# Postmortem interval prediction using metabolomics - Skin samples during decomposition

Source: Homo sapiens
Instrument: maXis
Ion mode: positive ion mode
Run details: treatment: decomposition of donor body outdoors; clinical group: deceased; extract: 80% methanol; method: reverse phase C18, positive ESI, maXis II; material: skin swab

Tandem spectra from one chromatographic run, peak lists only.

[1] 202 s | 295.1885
83.091 (38), 99.038 (44), 109.103 (38), 115.031 (33), 123.119 (31), 133.075 (36), 137.058 (31), 155.074 (37), 163.073 (34), 175.107 (31), 179.105 (34), 187.029 (34), 193.120 (36), 195.107 (31), 195.139 (71), 197.131 (47), 211.126 (41), 217.033 (36), 219.148 (32), 223.083 (35), 233.127 (47), 249.154 (32), 259.045 (35), 259.148 (63), 260.153 (41), 267.058 (55), 273.074 (54), 293.148 (100)

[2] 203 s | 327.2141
85.064 (31), 95.045 (42), 97.067 (78), 99.043 (72), 123.069 (46), 139.086 (32), 153.084 (33), 159.082 (32), 165.137 (32), 167.072 (30), 167.116 (41), 179.106 (37), 182.067 (31), 183.104 (34), 183.121 (35), 185.087 (42), 191.117 (32), 199.066 (39), 199.093 (34), 209.154 (50), 227.146 (46), 249.115 (34), 251.167 (32), 268.093 (32), 286.272 (32), 291.192 (47), 309.165 (67), 325.191 (100)

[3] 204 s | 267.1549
97.022 (2), 97.081 (3), 99.044 (4), 101.055 (2), 105.026 (3), 127.022 (3), 127.078 (3), 149.020 (3), 161.057 (2), 161.991 (3), 163.095 (4), 165.095 (4), 169.111 (4), 173.096 (4), 184.078 (2), 200.025 (2), 206.116 (4), 219.092 (2), 223.135 (2), 231.119 (4), 239.137 (2), 249.093 (5), 249.150 (9), 250.157 (5), 251.194 (2), 261.057 (3), 265.148 (4), 267.157 (100)

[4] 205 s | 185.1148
81.059 (7), 110.110 (6), 116.975 (10), 123.076 (6), 123.122 (7), 143.087 (4), 155.072 (7), 163.004 (8), 163.115 (7), 167.102 (12), 167.156 (2), 168.128 (4), 169.813 (6), 178.996 (4), 181.121 (8), 185.115 (100)

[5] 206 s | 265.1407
109.100 (5), 123.042 (6), 127.074 (6), 128.989 (4), 151.083 (3), 152.068 (3), 163.076 (3), 169.105 (3), 191.116 (6), 193.121 (3), 205.114 (3), 207.100 (4), 209.123 (3), 219.177 (4), 223.036 (4), 223.125 (3), 224.073 (4), 231.065 (3), 235.003 (5), 241.035 (3), 245.147 (3), 246.116 (4), 247.138 (4), 249.151 (4), 252.100 (5), 255.076 (4), 263.107 (6), 265.138 (100)

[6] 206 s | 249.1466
89.021 (8), 95.090 (9), 99.038 (6), 109.058 (12), 123.083 (7), 126.108 (8), 129.053 (9), 131.125 (2), 147.105 (8), 148.080 (8), 149.103 (7), 167.131 (10), 187.110 (3), 189.068 (8), 202.999 (13), 207.057 (7), 209.114 (7), 212.167 (6), 213.158 (8), 215.011 (6), 232.135 (9), 233.096 (8), 233.168 (5), 237.984 (10), 242.955 (5), 247.063 (7), 247.089 (7), 249.145 (100)

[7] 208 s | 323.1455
97.065 (4), 111.054 (4), 125.062 (4), 143.110 (3), 164.055 (3), 169.123 (4), 191.061 (4), 205.141 (4), 207.093 (5), 215.092 (3), 215.123 (3), 217.088 (4), 220.024 (5), 222.081 (3), 223.066 (3), 245.147 (4), 254.990 (4), 265.275 (3), 287.164 (5), 289.138 (4), 289.185 (3), 303.073 (4), 303.154 (3), 305.167 (3), 305.227 (3), 307.136 (5), 321.164 (23), 323.146 (100)

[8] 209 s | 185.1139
93.062 (11), 97.993 (9), 121.097 (17), 129.004 (10), 140.110 (18), 142.957 (12), 163.114 (36), 164.062 (9), 174.090 (11), 181.132 (15), 185.116 (100)

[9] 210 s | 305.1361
88.016 (2), 101.098 (2), 107.088 (2), 110.059 (2), 118.064 (3), 119.075 (2), 127.083 (2), 149.080 (2), 163.083 (3), 165.130 (2), 201.151 (2), 205.090 (2), 209.152 (4), 225.147 (2), 231.056 (2), 231.159 (2), 249.144 (2), 255.058 (2), 265.109 (3), 268.181 (3), 274.153 (2), 281.078 (2), 283.029 (2), 289.229 (2), 299.068 (2), 303.126 (8), 303.158 (2), 305.136 (100)

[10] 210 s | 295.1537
99.038 (5), 105.030 (5), 108.089 (5), 109.059 (7), 123.122 (5), 149.054 (5), 160.988 (5), 175.083 (6), 175.104 (5), 192.073 (5), 195.090 (5), 199.094 (6), 207.101 (5), 215.026 (9), 215.089 (5), 234.124 (5), 243.137 (6), 259.169 (7), 273.091 (6), 275.147 (9), 277.130 (6), 277.171 (14), 278.226 (5), 279.158 (7), 293.112 (5), 293.171 (11), 293.211 (7), 295.152 (100)

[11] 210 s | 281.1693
83.087 (10), 97.092 (9), 129.048 (8), 149.062 (8), 149.101 (11), 153.086 (15), 177.160 (8), 179.095 (10), 181.085 (10), 185.124 (8), 187.109 (17), 189.117 (10), 203.103 (9), 205.115 (10), 209.072 (8), 245.214 (9), 247.124 (8), 259.071 (12), 262.127 (10), 263.157 (16), 264.131 (8), 264.159 (9), 265.144 (75), 277.060 (8), 279.027 (11), 279.155 (33), 279.225 (12), 281.170 (100)

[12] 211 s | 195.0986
95.090 (91), 119.089 (75), 121.092 (75), 123.116 (100), 137.061 (71), 137.097 (50), 149.098 (72), 157.016 (57), 177.116 (60)

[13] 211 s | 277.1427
93.070 (7), 105.031 (11), 106.037 (5), 107.046 (6), 109.096 (4), 109.105 (5), 167.036 (4), 172.112 (4), 173.008 (4), 175.041 (5), 177.058 (4), 188.094 (4), 193.158 (3), 195.103 (4), 201.092 (5), 202.109 (4), 221.098 (5), 225.075 (4), 233.157 (4), 235.083 (5), 248.101 (4), 258.236 (3), 259.139 (7), 259.174 (4), 261.139 (3), 270.133 (5), 275.097 (3), 277.140 (100)

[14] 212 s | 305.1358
97.094 (8), 113.092 (6), 137.063 (6), 145.056 (6), 145.089 (7), 149.067 (8), 151.077 (7), 163.072 (12), 165.088 (7), 167.112 (7), 186.050 (9), 206.088 (7), 209.113 (8), 211.061 (7), 244.089 (7), 261.097 (7), 261.157 (7), 263.101 (8), 268.149 (7), 269.125 (8), 270.130 (7), 283.067 (7), 283.138 (6), 286.139 (6), 287.151 (7), 303.121 (11), 303.153 (8), 305.137 (100)

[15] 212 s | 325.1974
95.088 (21), 107.091 (10), 109.098 (18), 125.091 (10), 143.081 (11), 151.131 (9), 169.083 (17), 205.090 (9), 213.134 (9), 217.129 (12), 217.150 (10), 227.179 (11), 251.135 (17), 252.180 (11), 265.103 (16), 267.126 (10), 279.057 (10), 283.276 (12), 285.270 (10), 291.200 (21), 305.169 (9), 307.190 (34), 309.167 (16), 312.105 (9), 323.082 (13), 323.147 (30), 323.179 (19), 325.195 (100)

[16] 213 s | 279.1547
109.101 (7), 125.063 (10), 127.068 (8), 147.074 (6), 147.118 (8), 154.086 (12), 166.070 (8), 169.115 (6), 171.121 (8), 179.113 (7), 181.116 (8), 195.115 (6), 199.080 (12), 203.110 (7), 211.075 (6), 219.101 (10), 225.088 (9), 233.158 (11), 238.029 (5), 244.167 (9), 245.123 (13), 245.173 (7), 247.061 (7), 261.166 (8), 262.155 (9), 263.158 (5), 263.206 (10), 279.157 (100)

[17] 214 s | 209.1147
93.049 (4), 97.068 (4), 99.046 (13), 105.034 (15), 107.090 (6), 109.104 (3), 111.079 (2), 122.846 (2), 133.109 (4), 139.135 (5), 149.059 (25), 151.109 (3), 153.065 (3), 153.096 (7), 163.106 (6), 174.001 (1), 177.073 (5), 181.157 (5), 182.097 (4), 191.086 (4), 191.108 (3), 191.137 (18), 192.126 (3), 193.108 (5), 193.149 (3), 203.039 (5), 209.114 (100)

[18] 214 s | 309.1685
99.047 (4), 111.041 (5), 123.038 (5), 127.099 (5), 137.046 (5), 155.118 (5), 161.092 (5), 164.082 (5), 179.085 (5), 188.061 (5), 191.104 (5), 193.174 (6), 196.140 (6), 207.008 (5), 207.072 (5), 239.081 (5), 248.179 (5), 251.190 (5), 257.173 (5), 275.207 (9), 289.152 (5), 291.124 (5), 291.156 (6), 293.170 (9), 293.205 (10), 307.155 (9), 307.190 (19), 309.165 (100)

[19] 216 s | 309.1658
99.047 (12), 107.051 (6), 117.072 (7), 131.037 (7), 135.082 (13), 147.113 (7), 167.068 (9), 175.112 (7), 183.051 (8), 209.154 (7), 211.147 (8), 216.130 (8), 229.196 (7), 248.069 (7), 257.161 (10), 257.197 (7), 273.195 (17), 275.198 (13), 290.136 (8), 290.159 (7), 291.171 (12), 291.200 (9), 292.213 (7), 293.204 (9), 296.825 (8), 307.158 (25), 307.187 (28), 309.166 (100)

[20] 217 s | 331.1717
93.072 (21), 109.049 (21), 123.116 (17), 137.097 (21), 141.090 (21), 143.098 (18), 149.060 (100), 156.138 (17), 167.108 (32), 169.114 (19), 173.112 (19), 179.110 (32), 189.062 (16), 189.113 (26), 205.102 (33), 207.136 (16), 213.169 (23), 249.117 (19), 273.112 (20), 293.175 (21), 293.201 (29), 294.145 (18), 295.164 (28), 313.140 (41), 313.170 (87), 314.166 (23), 315.090 (17), 329.158 (20)

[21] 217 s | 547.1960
211.068 (2), 233.079 (20), 234.081 (2), 235.127 (3), 249.121 (3), 249.146 (4), 251.089 (3), 262.092 (2), 267.180 (3), 278.162 (3), 279.160 (4), 282.124 (3), 299.093 (3), 303.094 (2), 303.126 (4), 319.155 (6), 321.154 (3), 335.162 (6), 337.106 (100), 337.988 (4), 338.103 (18), 339.091 (4), 339.119 (5), 341.203 (2), 365.114 (3), 365.189 (2), 434.274 (2), 545.208 (2)

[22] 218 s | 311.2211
81.070 (23), 93.075 (28), 111.114 (29), 127.105 (37), 141.099 (25), 155.103 (22), 157.084 (23), 163.108 (23), 165.085 (21), 171.093 (40), 177.087 (21), 207.136 (35), 209.116 (39), 253.142 (23), 257.139 (32), 259.129 (22), 261.171 (26), 275.153 (33), 277.183 (31), 291.199 (24), 293.181 (38), 293.200 (35), 294.171 (31), 295.178 (22), 309.114 (32), 309.154 (74), 309.211 (55), 311.217 (100)

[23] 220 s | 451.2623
165.091 (9), 177.113 (9), 178.986 (6), 191.052 (7), 205.121 (7), 208.020 (7), 231.099 (7), 233.074 (7), 239.160 (8), 241.083 (6), 245.144 (7), 249.102 (14), 249.160 (7), 251.085 (6), 251.124 (11), 264.157 (7), 265.144 (7), 267.160 (8), 271.116 (8), 319.156 (6), 334.093 (6), 413.230 (10), 433.203 (9), 435.266 (8), 441.173 (8), 449.219 (46), 449.249 (47), 451.263 (100)

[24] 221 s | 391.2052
101.052 (15), 116.067 (16), 125.095 (15), 131.071 (12), 179.081 (19), 187.062 (11), 189.117 (19), 204.095 (12), 209.033 (13), 225.111 (13), 227.081 (17), 227.133 (35), 228.109 (14), 233.078 (16), 235.133 (12), 249.152 (12), 275.168 (13), 277.197 (15), 327.152 (13), 329.189 (11), 335.247 (13), 355.191 (15), 359.267 (12), 373.169 (42), 389.098 (15), 389.163 (48), 389.208 (31), 389.244 (100)

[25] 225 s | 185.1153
101.018 (19), 109.102 (25), 111.085 (6), 124.088 (20), 125.059 (20), 125.104 (20), 126.095 (18), 127.097 (17), 130.032 (17), 143.112 (14), 144.144 (17), 163.082 (12), 163.114 (37), 167.140 (12), 181.067 (21), 181.124 (32), 185.115 (100)

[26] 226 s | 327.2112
81.065 (36), 107.087 (37), 128.118 (36), 133.106 (44), 155.107 (61), 175.098 (59), 179.101 (37), 181.094 (48), 183.103 (63), 185.134 (41), 209.119 (41), 209.156 (80), 231.174 (37), 232.144 (50), 253.077 (37), 267.151 (57), 273.118 (42), 291.200 (39), 299.126 (47), 307.187 (54), 308.176 (38), 309.137 (59), 309.183 (100), 309.208 (75), 325.134 (39), 325.167 (55), 325.193 (97), 325.228 (54)

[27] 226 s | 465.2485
95.085 (13), 127.108 (9), 137.097 (12), 155.069 (9), 157.086 (10), 159.084 (11), 177.002 (10), 205.123 (11), 207.069 (9), 235.136 (11), 244.931 (9), 249.119 (9), 254.061 (12), 257.150 (10), 265.131 (12), 281.172 (11), 291.125 (19), 291.209 (11), 305.140 (10), 309.116 (11), 333.173 (13), 446.236 (22), 447.222 (14), 449.193 (10), 449.260 (23), 463.227 (63), 463.280 (30), 465.251 (100)

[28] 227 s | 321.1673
149.092 (3), 151.075 (2), 161.104 (3), 163.080 (3), 167.073 (3), 167.114 (3), 170.122 (3), 181.067 (2), 195.066 (3), 203.067 (6), 219.083 (3), 225.054 (3), 229.048 (3), 230.232 (3), 245.080 (2), 245.152 (2), 277.144 (3), 279.167 (3), 291.205 (2), 303.149 (5), 303.191 (2), 304.172 (6), 304.195 (5), 305.137 (3), 305.177 (2), 319.149 (8), 319.203 (2), 321.167 (100)

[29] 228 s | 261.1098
131.985 (3), 134.103 (2), 139.038 (4), 147.119 (2), 159.116 (3), 161.095 (3), 189.132 (2), 189.144 (2), 201.108 (3), 205.043 (3), 205.085 (3), 207.158 (3), 215.060 (3), 221.108 (2), 225.181 (3), 235.174 (2), 244.169 (2), 252.089 (4), 261.106 (100)

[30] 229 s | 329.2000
98.106 (19), 125.095 (20), 138.115 (19), 147.091 (20), 149.047 (23), 159.085 (23), 162.095 (22), 165.061 (19), 165.084 (23), 167.095 (22), 175.982 (19), 177.074 (23), 197.106 (29), 204.129 (23), 205.122 (20), 209.117 (100), 210.137 (21), 211.090 (20), 275.203 (22), 293.185 (29), 293.220 (39), 295.193 (71), 309.177 (30), 310.206 (31), 311.197 (33), 313.146 (19), 313.187 (26), 327.219 (22)

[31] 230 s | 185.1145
95.036 (7), 121.094 (3), 143.088 (11), 163.111 (55), 167.133 (11), 169.086 (9), 169.111 (9), 185.114 (100)

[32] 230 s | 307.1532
109.068 (14), 141.056 (13), 147.108 (10), 149.102 (13), 163.025 (10), 163.111 (9), 181.124 (11), 203.099 (9), 206.132 (12), 222.141 (11), 225.070 (12), 235.212 (13), 245.139 (15), 246.079 (13), 246.172 (12), 247.163 (17), 262.197 (10), 263.173 (12), 265.145 (13), 272.088 (10), 281.077 (12), 289.102 (18), 289.197 (11), 291.198 (17), 305.099 (11), 305.142 (22), 305.247 (17), 307.153 (100)

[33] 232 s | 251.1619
95.066 (5), 105.033 (5), 109.061 (4), 121.103 (4), 165.094 (2), 169.079 (4), 177.125 (3), 187.110 (3), 191.106 (4), 193.076 (2), 197.015 (2), 199.077 (2), 203.064 (4), 205.134 (5), 215.119 (5), 217.074 (3), 233.076 (3), 233.154 (6), 247.022 (3), 251.159 (100)

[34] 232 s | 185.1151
85.070 (19), 87.074 (12), 97.102 (12), 113.086 (21), 126.065 (11), 139.114 (21), 143.999 (4), 145.036 (20), 156.029 (25), 163.085 (28), 163.111 (61), 164.103 (17), 166.093 (17), 167.112 (19), 181.124 (5), 185.115 (100)

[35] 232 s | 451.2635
87.036 (7), 109.102 (13), 123.035 (8), 123.045 (7), 127.076 (14), 137.061 (10), 167.100 (7), 179.106 (11), 209.081 (8), 213.112 (15), 223.076 (7), 227.131 (13), 229.152 (7), 233.081 (9), 247.112 (10), 251.164 (17), 252.121 (11), 259.140 (10), 305.139 (8), 333.164 (11), 335.185 (9), 351.219 (9), 385.222 (7), 431.209 (15), 431.236 (17), 449.142 (12), 449.248 (93), 451.263 (100)

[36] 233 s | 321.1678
101.063 (32), 109.101 (27), 111.068 (31), 123.078 (21), 124.073 (24), 133.098 (51), 135.057 (29), 159.118 (21), 165.050 (26), 181.993 (22), 201.151 (24), 203.085 (22), 205.083 (27), 209.006 (22), 215.137 (24), 220.078 (23), 235.042 (25), 275.097 (27), 278.184 (26), 281.171 (35), 285.165 (22), 287.177 (22), 293.121 (25), 303.162 (25), 303.199 (72), 305.173 (42), 319.147 (100), 319.202 (35)

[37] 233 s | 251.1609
105.035 (1), 107.086 (4), 111.075 (6), 123.088 (4), 133.081 (5), 167.090 (3), 173.131 (4), 191.063 (5), 193.105 (4), 195.092 (5), 203.054 (4), 216.958 (6), 231.081 (6), 232.106 (4), 233.154 (4), 234.191 (3), 235.177 (4), 245.080 (4), 249.135 (1), 251.161 (100)

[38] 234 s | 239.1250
93.074 (8), 99.006 (10), 105.036 (11), 109.076 (11), 111.074 (14), 113.055 (10), 121.066 (17), 149.058 (10), 163.072 (51), 164.086 (12), 166.092 (13), 177.101 (14), 177.123 (11), 221.161 (7), 222.151 (9), 223.100 (9), 223.122 (9), 223.892 (6), 231.059 (11), 239.122 (100)

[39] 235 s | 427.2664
99.041 (3), 125.097 (3), 181.092 (3), 219.140 (3), 221.053 (3), 223.128 (3), 225.113 (5), 233.062 (3), 239.082 (3), 249.109 (3), 257.136 (3), 261.115 (3), 264.135 (3), 267.156 (3), 277.076 (3), 291.188 (3), 325.197 (3), 335.207 (3), 373.203 (4), 377.227 (4), 389.185 (3), 391.248 (3), 407.235 (5), 424.755 (3), 425.149 (7), 425.214 (21), 425.257 (9), 427.263 (100)

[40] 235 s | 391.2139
107.087 (4), 143.111 (5), 153.088 (8), 157.091 (9), 175.099 (6), 189.108 (12), 203.091 (5), 203.124 (17), 213.115 (7), 217.151 (5), 227.129 (6), 231.117 (10), 245.138 (32), 249.100 (6), 291.202 (5), 293.161 (4), 293.215 (5), 355.217 (31), 356.217 (7), 371.251 (10), 373.144 (9), 373.218 (100), 374.179 (5), 374.226 (17), 375.226 (10), 389.130 (7), 389.191 (30), 391.214 (94)

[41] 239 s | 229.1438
91.059 (42), 93.075 (45), 94.083 (42), 99.081 (33), 103.034 (16), 109.093 (100), 110.106 (36), 128.114 (42), 149.064 (62), 152.100 (31), 155.111 (91), 165.168 (20), 167.150 (28), 175.143 (21), 210.147 (31), 211.070 (33), 211.122 (62), 211.158 (17), 213.190 (37)

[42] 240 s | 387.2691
95.085 (39), 113.059 (24), 121.100 (28), 125.091 (26), 139.110 (25), 165.090 (25), 167.144 (27), 175.093 (24), 197.125 (28), 208.142 (25), 224.173 (29), 225.129 (27), 233.145 (26), 237.151 (25), 249.073 (27), 269.101 (25), 277.201 (27), 277.227 (40), 295.221 (24), 333.201 (40), 351.209 (31), 351.251 (100), 359.218 (33), 367.254 (37), 369.264 (62), 371.201 (43), 385.110 (27), 387.271 (43)

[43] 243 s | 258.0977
99.043 (22), 102.080 (38), 105.029 (50), 106.011 (19), 106.038 (44), 117.039 (24), 127.116 (24), 130.996 (27), 143.096 (19), 160.978 (67), 163.074 (100), 164.077 (77), 173.098 (37), 175.070 (23), 178.995 (42), 179.107 (31), 191.044 (33), 197.015 (65), 203.121 (39), 211.148 (27), 214.145 (25), 215.022 (59), 231.067 (27), 237.043 (27), 239.136 (32), 239.171 (19), 242.138 (30), 255.052 (27)

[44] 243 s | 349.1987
109.103 (1), 149.114 (1), 150.030 (1), 163.073 (1), 177.128 (1), 191.134 (1), 195.028 (1), 199.084 (1), 212.094 (1), 213.030 (1), 215.102 (1), 235.168 (1), 251.125 (2), 252.123 (1), 255.132 (1), 259.104 (1), 266.221 (1), 272.045 (1), 275.204 (1), 285.193 (1), 293.147 (1), 293.184 (1), 311.210 (1), 315.177 (1), 318.366 (1), 333.211 (2), 347.188 (4), 349.198 (100)

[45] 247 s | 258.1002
83.045 (10), 95.071 (13), 105.028 (15), 105.072 (9), 117.021 (9), 118.091 (14), 121.097 (9), 149.100 (16), 160.991 (12), 163.074 (34), 164.080 (58), 173.051 (10), 178.988 (29), 191.058 (15), 197.014 (46), 209.046 (14), 209.070 (30), 215.021 (85), 221.082 (10), 237.040 (10), 239.112 (11), 239.176 (20), 240.135 (16), 241.115 (17), 241.140 (9), 253.113 (12), 256.134 (10), 258.100 (100)

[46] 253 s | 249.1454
165.076 (83), 172.090 (65), 173.091 (100), 179.105 (92), 185.134 (17), 190.133 (92), 197.008 (68), 213.104 (36), 221.132 (55), 227.069 (53), 230.141 (73), 247.260 (18)

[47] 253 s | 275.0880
93.068 (49), 107.087 (85), 133.099 (47), 145.013 (56), 157.087 (44), 159.122 (46), 163.089 (100), 165.076 (74), 173.125 (47), 174.995 (56), 178.087 (78), 183.042 (69), 187.154 (76), 195.106 (49), 203.136 (78), 230.009 (69), 234.184 (48), 237.150 (73), 239.144 (79), 239.163 (75), 241.137 (70), 256.147 (60), 259.138 (57), 273.109 (59), 273.136 (75), 273.170 (66)

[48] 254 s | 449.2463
109.101 (7), 171.105 (7), 176.102 (8), 183.100 (7), 189.110 (15), 233.077 (7), 245.126 (16), 249.141 (9), 259.155 (14), 261.117 (14), 263.122 (9), 291.122 (7), 312.055 (7), 331.167 (9), 333.165 (14), 349.143 (7), 350.208 (8), 373.227 (7), 391.215 (9), 391.244 (8), 413.296 (7), 429.191 (7), 429.248 (31), 431.192 (14), 433.252 (7), 447.229 (38), 447.278 (19), 449.251 (100)

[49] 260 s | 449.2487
97.103 (5), 125.093 (5), 189.104 (8), 191.096 (5), 207.142 (5), 223.095 (5), 227.059 (5), 227.124 (47), 233.192 (5), 235.093 (5), 241.151 (7), 245.140 (26), 246.114 (6), 291.164 (6), 293.165 (6), 294.176 (5), 303.157 (5), 333.146 (4), 397.218 (14), 398.215 (5), 415.225 (50), 416.246 (12), 429.247 (5), 433.228 (14), 447.201 (13), 447.235 (21), 447.324 (5), 449.253 (100)

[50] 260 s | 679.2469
147.116 (2), 169.101 (3), 217.126 (2), 234.044 (2), 271.139 (2), 280.133 (2), 290.228 (2), 301.103 (2), 335.186 (2), 337.016 (6), 337.101 (45), 338.055 (2), 338.114 (5), 351.207 (3), 353.194 (3), 353.225 (3), 354.095 (2), 363.170 (3), 365.135 (100), 366.139 (23), 367.181 (7), 367.209 (6), 388.194 (2), 432.169 (3), 471.192 (3), 550.252 (2), 676.330 (2), 677.400 (2)

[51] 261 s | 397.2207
105.058 (15), 125.095 (16), 127.038 (15), 139.110 (27), 151.119 (13), 181.041 (15), 183.102 (28), 208.127 (20), 213.044 (15), 227.131 (49), 239.171 (15), 247.061 (13), 261.213 (15), 264.106 (13), 275.159 (15), 277.213 (20), 283.160 (18), 313.146 (18), 337.105 (15), 341.285 (15), 350.208 (15), 359.223 (13), 377.237 (23), 378.264 (24), 379.253 (15), 395.182 (22), 395.224 (34), 397.219 (100)
